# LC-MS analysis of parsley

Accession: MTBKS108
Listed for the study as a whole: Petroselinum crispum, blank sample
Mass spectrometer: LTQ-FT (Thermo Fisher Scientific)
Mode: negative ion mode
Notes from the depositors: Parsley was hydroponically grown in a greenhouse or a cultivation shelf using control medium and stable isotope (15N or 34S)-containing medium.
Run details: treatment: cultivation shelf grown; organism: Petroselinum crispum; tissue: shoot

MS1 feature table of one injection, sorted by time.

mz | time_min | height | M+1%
919.192 | 44.93 | 2.4e4 | -
981.383 | 44.93 | 2.2e4 | -
934.147 | 44.93 | 2.2e4 | -
345.482 | 44.93 | 2.1e4 | -
705.190 | 44.97 | 1.1e5 | 31
750.211 | 44.97 | 7.7e4 | -
612.651 | 44.97 | 7.7e4 | -
747.095 | 44.97 | 6.1e4 | -
690.962 | 44.97 | 5.5e4 | -
673.226 | 44.97 | 5.3e4 | -
920.248 | 44.97 | 4.4e4 | -
985.320 | 44.97 | 3.7e4 | 80
885.305 | 44.97 | 3.6e4 | 41
674.488 | 44.97 | 3.6e4 | -
413.097 | 44.97 | 3.3e4 | -
935.156 | 44.97 | 3.2e4 | -
450.508 | 44.97 | 3.0e4 | -
519.590 | 44.97 | 2.8e4 | 87
516.234 | 44.97 | 2.5e4 | -
502.518 | 44.97 | 2.4e4 | -
1003.368 | 44.97 | 2.4e4 | -
887.029 | 44.97 | 2.2e4 | -
1351.386 | 45.01 | 1.0e5 | 72
519.215 | 45.01 | 9.1e4 | 28
562.956 | 45.01 | 9.1e4 | -
614.745 | 45.01 | 8.9e4 | -
517.720 | 45.01 | 8.8e4 | -
1103.386 | 45.01 | 7.4e4 | 59
516.976 | 45.01 | 7.3e4 | -
677.028 | 45.01 | 6.5e4 | -
959.688 | 45.01 | 6.0e4 | -
563.838 | 45.01 | 5.9e4 | -
560.325 | 45.01 | 5.4e4 | -
481.137 | 45.01 | 5.3e4 | -
881.191 | 45.01 | 5.3e4 | 69
187.861 | 45.01 | 5.2e4 | -
675.756 | 45.01 | 5.0e4 | -
610.571 | 45.01 | 4.7e4 | -
940.309 | 45.01 | 4.3e4 | 40
1071.286 | 45.01 | 3.9e4 | 68
479.853 | 45.01 | 3.8e4 | -
482.104 | 45.01 | 3.7e4 | -
1354.020 | 45.01 | 3.5e4 | -
845.086 | 45.01 | 3.3e4 | -
480.494 | 45.01 | 3.2e4 | -
961.260 | 45.01 | 3.0e4 | -
935.340 | 45.01 | 2.6e4 | 58
517.348 | 45.01 | 2.5e4 | -
745.546 | 45.01 | 2.3e4 | -
469.118 | 45.01 | 2.1e4 | -
1120.626 | 45.04 | 7.1e4 | -
1124.128 | 45.04 | 6.9e4 | -
1129.329 | 45.04 | 6.8e4 | 56
939.226 | 45.04 | 6.0e4 | 48
1127.653 | 45.04 | 5.4e4 | -
552.777 | 45.04 | 5.0e4 | -
881.268 | 45.04 | 4.8e4 | 47
518.840 | 45.04 | 4.5e4 | -
847.076 | 45.04 | 4.3e4 | -
939.328 | 45.04 | 4.1e4 | 33
325.093 | 45.04 | 4.0e4 | -
469.145 | 45.04 | 4.0e4 | -
615.797 | 45.04 | 3.7e4 | -
939.339 | 45.04 | 3.2e4 | 42
993.198 | 45.04 | 3.1e4 | -
963.236 | 45.04 | 3.0e4 | -
1281.343 | 45.04 | 2.9e4 | 77
562.516 | 45.04 | 2.8e4 | -
841.134 | 45.04 | 2.7e4 | -
480.173 | 45.04 | 2.6e4 | -
552.764 | 45.04 | 2.5e4 | -
480.815 | 45.04 | 2.4e4 | -
939.361 | 45.04 | 2.3e4 | -
345.488 | 45.04 | 2.2e4 | -
188.061 | 45.04 | 2.1e4 | -
962.256 | 45.08 | 8.4e4 | -
882.210 | 45.08 | 7.4e4 | 35
829.279 | 45.08 | 5.6e4 | 49
1409.430 | 45.08 | 5.3e4 | 67
966.133 | 45.08 | 3.8e4 | -
659.184 | 45.08 | 3.5e4 | -
1005.457 | 45.08 | 2.8e4 | 84
1019.364 | 45.08 | 2.6e4 | 61
1061.412 | 45.08 | 2.4e4 | -
939.186 | 45.08 | 2.2e4 | 57
960.970 | 45.08 | 2.2e4 | -
614.214 | 45.11 | 5.9e4 | -
552.787 | 45.11 | 5.3e4 | -
603.158 | 45.11 | 3.1e4 | -
472.143 | 45.11 | 3.1e4 | -
368.528 | 45.11 | 3.0e4 | -
394.852 | 45.11 | 2.2e4 | -
1165.292 | 45.15 | 7.3e4 | 54
875.321 | 45.15 | 3.9e4 | -
453.140 | 45.15 | 3.0e4 | -
992.192 | 45.15 | 2.5e4 | -
1131.398 | 45.15 | 2.5e4 | -
621.147 | 45.19 | 8.8e4 | 34
1097.302 | 45.19 | 6.8e4 | 54
933.361 | 45.19 | 6.4e4 | 39
937.393 | 45.19 | 6.4e4 | 38
695.147 | 45.19 | 6.2e4 | -
509.224 | 45.19 | 5.4e4 | -
815.254 | 45.19 | 5.2e4 | 42
513.256 | 45.19 | 5.0e4 | -
789.687 | 45.19 | 4.2e4 | -
1107.251 | 45.19 | 3.6e4 | -
901.268 | 45.19 | 3.4e4 | -
915.351 | 45.19 | 2.4e4 | -
387.166 | 45.22 | 1.2e5 | -
1075.370 | 45.22 | 8.7e4 | 71
805.279 | 45.22 | 3.6e4 | 51
747.237 | 45.22 | 3.3e4 | -
1017.291 | 45.22 | 3.0e4 | -
959.342 | 45.22 | 2.8e4 | 49
419.192 | 45.22 | 2.4e4 | -
431.156 | 45.26 | 9.2e4 | -
614.226 | 45.26 | 4.7e4 | -
477.161 | 45.26 | 3.6e4 | -
1075.332 | 45.26 | 2.9e4 | -
978.252 | 45.26 | 2.7e4 | -
725.158 | 45.26 | 2.3e4 | -
489.198 | 45.29 | 6.7e4 | -
549.256 | 45.29 | 5.5e4 | -
614.205 | 45.29 | 5.4e4 | -
1227.415 | 45.29 | 4.8e4 | -
591.266 | 45.29 | 3.8e4 | -
849.342 | 45.29 | 3.2e4 | 51
767.298 | 45.29 | 2.9e4 | -
610.133 | 45.29 | 2.2e4 | -
1051.267 | 45.33 | 1.1e5 | 97
1333.342 | 45.33 | 9.0e4 | 82
605.188 | 45.33 | 7.9e4 | -
1053.348 | 45.33 | 7.3e4 | 48
1061.800 | 45.33 | 6.8e4 | -
1122.375 | 45.33 | 5.2e4 | -
561.637 | 45.33 | 3.1e4 | -
482.427 | 45.33 | 2.8e4 | -
1155.408 | 45.33 | 2.4e4 | -
845.440 | 45.33 | 2.3e4 | -
670.716 | 45.33 | 2.1e4 | -
565.146 | 45.37 | 9.6e4 | -
839.171 | 45.37 | 3.9e4 | -
1409.797 | 45.37 | 2.8e4 | -
840.152 | 45.37 | 2.7e4 | -
981.327 | 45.40 | 1.1e5 | 50
609.133 | 45.40 | 9.6e4 | -
748.650 | 45.40 | 6.3e4 | -
1190.283 | 45.40 | 4.0e4 | -
483.075 | 45.40 | 3.7e4 | -
1316.680 | 45.40 | 3.4e4 | -
751.779 | 45.40 | 2.9e4 | -
518.093 | 45.40 | 2.9e4 | -
1128.246 | 45.40 | 2.8e4 | -
690.993 | 45.44 | 4.9e4 | -
552.794 | 45.44 | 4.0e4 | -
520.718 | 45.44 | 3.0e4 | -
449.382 | 45.44 | 2.1e4 | -
1169.333 | 45.47 | 1.2e5 | 70
1316.011 | 45.47 | 5.8e4 | -
669.240 | 45.47 | 4.3e4 | -
667.152 | 45.47 | 3.4e4 | -
1023.263 | 45.47 | 2.8e4 | -
957.326 | 45.47 | 2.7e4 | -
653.136 | 45.47 | 2.5e4 | -
1163.263 | 45.51 | 8.0e4 | 70
614.196 | 45.51 | 6.2e4 | -
690.965 | 45.51 | 6.1e4 | -
1125.887 | 45.51 | 4.3e4 | -
1348.941 | 45.51 | 3.8e4 | -
1316.343 | 45.51 | 3.7e4 | -
1343.902 | 45.51 | 3.5e4 | -
671.968 | 45.51 | 3.2e4 | -
566.148 | 45.51 | 2.5e4 | -
368.521 | 45.51 | 2.4e4 | -
345.489 | 45.51 | 2.4e4 | -
394.846 | 45.51 | 2.2e4 | -
1191.288 | 45.51 | 2.1e4 | -
509.224 | 45.55 | 7.5e4 | 40
1315.676 | 45.55 | 6.4e4 | -
614.215 | 45.55 | 4.2e4 | -
949.226 | 45.55 | 3.7e4 | 36
789.701 | 45.55 | 2.7e4 | -
559.454 | 45.55 | 2.6e4 | -
502.540 | 45.55 | 2.2e4 | -
843.105 | 45.59 | 9.8e4 | -
465.198 | 45.59 | 5.3e4 | -
612.154 | 45.59 | 5.0e4 | -
453.198 | 45.59 | 4.9e4 | -
846.080 | 45.59 | 4.5e4 | -
483.725 | 45.59 | 4.0e4 | -
613.696 | 45.59 | 3.8e4 | -
520.341 | 45.59 | 3.0e4 | -
560.762 | 45.59 | 3.0e4 | -
845.189 | 45.59 | 3.0e4 | 64
609.159 | 45.59 | 2.9e4 | -
1336.380 | 45.59 | 2.7e4 | -
1129.423 | 45.59 | 2.4e4 | -
449.944 | 45.59 | 2.4e4 | -
564.724 | 45.59 | 2.3e4 | -
